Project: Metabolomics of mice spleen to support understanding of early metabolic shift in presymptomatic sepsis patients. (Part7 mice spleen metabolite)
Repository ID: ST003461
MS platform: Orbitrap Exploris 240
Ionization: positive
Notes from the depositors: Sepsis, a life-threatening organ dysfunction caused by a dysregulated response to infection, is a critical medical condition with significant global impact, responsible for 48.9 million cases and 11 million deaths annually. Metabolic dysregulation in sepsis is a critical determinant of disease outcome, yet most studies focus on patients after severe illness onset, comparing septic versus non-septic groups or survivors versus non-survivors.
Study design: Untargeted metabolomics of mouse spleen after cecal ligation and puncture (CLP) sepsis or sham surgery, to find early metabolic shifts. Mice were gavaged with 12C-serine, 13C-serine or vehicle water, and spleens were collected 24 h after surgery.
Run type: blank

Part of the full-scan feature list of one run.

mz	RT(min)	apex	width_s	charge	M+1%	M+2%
688.520	9.65	1.2e5	3	-	-	-
387.274	9.66	2.1e5	6	-	-	-
452.280	9.66	1.7e5	9	-	-	-
443.240	9.66	1.4e5	3	-	-	-
209.190	9.66	9.3e4	5	-	-	-
219.174	9.66	9.3e4	40	-	-	-
72.044	9.66	7.6e4	6	-	-	-
221.117	9.66	7.2e4	6	-	-	-
557.413	9.67	1.6e5	9	2	66	-
332.279	9.67	1.3e5	5	-	-	-
298.347	9.67	1.2e5	4	-	-	-
366.777	9.67	1.2e5	3	-	-	-
225.132	9.67	1.1e5	22	-	-	-
497.309	9.67	1.0e5	4	-	-	-
665.461	9.67	9.1e4	6	-	-	-
397.304	9.69	3.9e5	4	2	35	-
325.178	9.69	2.5e5	6	-	-	-
139.112	9.69	2.2e5	5	-	-	-
199.133	9.69	2.0e5	5	-	-	-
540.332	9.70	3.3e5	10	-	-	-
227.164	9.70	2.3e5	8	-	-	-
121.101	9.70	1.2e5	12	-	-	-
513.322	9.70	1.0e5	27	-	-	-
123.055	9.70	8.4e4	14	-	-	-
206.089	9.71	1.1e5	11	-	-	-
593.442	9.72	2.6e5	17	2	65	-
441.330	9.72	1.6e5	3	-	-	-
579.361	9.72	1.0e5	5	-	-	-
177.112	9.73	1.5e5	6	-	-	-
151.112	9.73	7.6e4	5	-	-	-
496.306	9.74	2.7e5	9	-	-	-
70.073	9.74	1.2e5	12	-	-	-
71.049	9.74	9.8e4	3	-	-	-
372.347	9.75	4.0e5	4	-	-	-
394.330	9.75	2.5e5	3	-	-	-
541.336	9.75	1.2e5	8	-	-	-
158.097	9.75	9.9e4	44	-	-	-
624.236	9.75	7.3e4	18	-	-	-
444.362	9.76	2.9e5	4	-	-	-
89.071	9.77	8.8e4	9	-	-	-
491.309	9.77	7.8e4	5	-	-	-
343.296	9.78	2.1e5	10	-	-	-
267.268	9.78	1.4e5	35	-	-	-
291.195	9.78	7.0e4	8	-	-	-
267.194	9.80	1.7e5	7	-	-	-
441.298	9.80	9.6e4	17	-	-	-
243.195	9.80	7.0e4	3	-	-	-
406.120	9.81	2.4e5	4	-	-	-
535.400	9.81	1.4e5	11	2	56	-
237.185	9.81	7.6e4	13	-	-	-
109.065	9.81	7.5e4	6	-	-	-
397.271	9.81	7.3e4	3	-	-	-
227.201	9.82	2.9e5	6	-	-	-
209.190	9.82	1.4e5	10	-	-	-
244.227	9.82	1.1e5	9	-	-	-
198.185	9.82	8.1e4	8	-	-	-
653.407	9.82	6.3e4	8	-	-	-
354.270	9.83	8.5e4	5	-	-	-
233.190	9.83	8.2e4	8	-	-	-
564.359	9.83	7.3e4	16	-	-	-
359.243	9.83	6.7e4	6	-	-	-
135.117	9.84	7.7e4	11	-	-	-
518.813	9.84	7.6e4	13	-	-	-
111.080	9.84	7.1e4	17	-	-	-
299.221	9.85	1.3e5	4	-	-	-
339.214	9.85	9.2e4	3	-	-	-
137.096	9.85	7.0e4	9	-	-	-
440.268	9.85	6.7e4	4	-	-	-
556.443	9.85	6.0e4	5	-	-	-
144.066	9.85	5.9e4	11	-	-	-
214.217	9.86	2.3e5	3	-	-	-
383.141	9.86	2.0e5	4	-	-	-
240.232	9.86	1.2e5	5	-	-	-
236.072	9.86	1.0e5	109	-	-	-
327.078	9.86	7.6e4	21	-	-	-
285.298	9.86	7.1e4	7	-	-	-
297.279	9.86	6.6e4	9	-	-	-
189.112	9.87	1.2e5	41	-	-	-
350.947	9.87	8.5e4	27	-	-	-
129.055	9.87	8.0e4	18	-	-	-
469.295	9.87	7.9e4	10	-	-	-
579.362	9.87	7.7e4	4	-	-	-
98.079	9.87	7.3e4	5	-	-	-
848.517	9.88	1.2e5	9	-	-	-
313.330	9.88	9.7e4	58	-	-	-
246.862	9.88	8.7e4	6	-	-	-
206.089	9.88	7.8e4	4	-	-	-
479.371	9.88	7.7e4	5	-	-	-
482.405	9.88	6.5e4	6	-	-	-
301.237	9.89	1.7e5	3	-	-	-
520.333	9.89	9.0e4	13	-	-	-
535.335	9.89	8.7e4	24	-	-	-
512.795	9.89	8.2e4	12	-	-	-
467.875	9.89	7.1e4	11	-	-	-
440.869	9.89	6.8e4	10	-	-	-
143.107	9.89	6.5e4	14	-	-	-
267.231	9.89	5.5e4	7	-	-	-
571.931	9.90	1.5e5	21	-	-	-
311.219	9.90	1.3e5	5	-	-	-
323.916	9.90	7.7e4	10	-	-	-
